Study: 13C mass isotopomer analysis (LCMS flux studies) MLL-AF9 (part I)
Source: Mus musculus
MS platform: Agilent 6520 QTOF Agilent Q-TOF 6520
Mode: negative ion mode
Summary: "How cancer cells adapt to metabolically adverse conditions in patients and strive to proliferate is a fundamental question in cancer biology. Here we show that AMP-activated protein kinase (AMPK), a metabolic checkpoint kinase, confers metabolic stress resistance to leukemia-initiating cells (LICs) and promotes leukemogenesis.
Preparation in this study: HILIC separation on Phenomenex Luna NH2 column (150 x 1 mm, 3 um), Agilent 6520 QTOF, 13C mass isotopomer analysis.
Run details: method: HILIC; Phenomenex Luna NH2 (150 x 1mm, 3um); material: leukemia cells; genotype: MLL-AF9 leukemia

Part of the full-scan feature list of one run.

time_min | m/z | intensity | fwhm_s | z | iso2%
1.42 | 629.492 | 6.7e3 | 52 | - | -
1.48 | 790.595 | 5.9e3 | 55 | 1 | 58
1.50 | 726.543 | 8.9e3 | 55 | 1 | -
1.50 | 842.627 | 5.4e3 | 23 | 1 | -
1.52 | 449.173 | 1.3e4 | 4 | 1 | 38
1.52 | 407.255 | 6.4e3 | 5 | 1 | -
1.57 | 331.103 | 5.3e3 | 11 | - | -
1.58 | 247.040 | 2.1e4 | 10 | - | -
1.58 | 345.088 | 9.5e3 | 10 | 1 | 49
1.58 | 249.036 | 8.6e3 | 7 | 1 | -
1.58 | 274.051 | 5.9e3 | 10 | 1 | 40
1.60 | 210.932 | 7.2e3 | 10 | - | -
1.60 | 388.131 | 5.5e3 | 9 | - | -
1.62 | 172.957 | 1.7e4 | 9 | - | -
1.63 | 232.923 | 2.9e4 | 9 | - | -
1.63 | 208.933 | 1.7e4 | 10 | - | -
1.63 | 286.911 | 9.3e3 | 10 | - | -
1.63 | 154.946 | 8.9e3 | 9 | - | -
1.65 | 616.234 | 8.8e3 | 16 | - | -
1.65 | 634.245 | 7.8e3 | 11 | - | -
1.65 | 146.866 | 5.9e3 | 13 | - | -
1.65 | 144.868 | 5.4e3 | 15 | - | -
1.67 | 217.002 | 1.5e4 | 12 | 1 | -
1.70 | 701.532 | 6.0e3 | 6 | - | -
1.72 | 539.252 | 2.4e4 | 6 | 1 | 14
1.72 | 538.255 | 5.8e3 | 6 | - | -
1.73 | 497.251 | 7.2e3 | 12 | 1 | 50
1.73 | 805.985 | 6.1e3 | 4 | - | -
1.85 | 449.172 | 3.2e4 | 23 | 1 | -
1.85 | 671.267 | 1.1e4 | 15 | 1 | 50
1.87 | 473.217 | 4.5e4 | 16 | 1 | 7
1.87 | 445.186 | 2.8e4 | 16 | 1 | 7
1.87 | 431.302 | 2.4e4 | 13 | 1 | -
1.87 | 407.256 | 2.3e4 | 15 | 1 | -
1.87 | 409.268 | 1.8e4 | 28 | - | -
1.87 | 465.163 | 7.5e3 | 14 | - | -
1.88 | 389.290 | 4.5e5 | 16 | 1 | 5
1.88 | 421.143 | 1.9e4 | 26 | 1 | 40
1.88 | 205.158 | 5.9e3 | 15 | 1 | -
1.90 | 433.315 | 1.4e4 | 14 | 1 | -
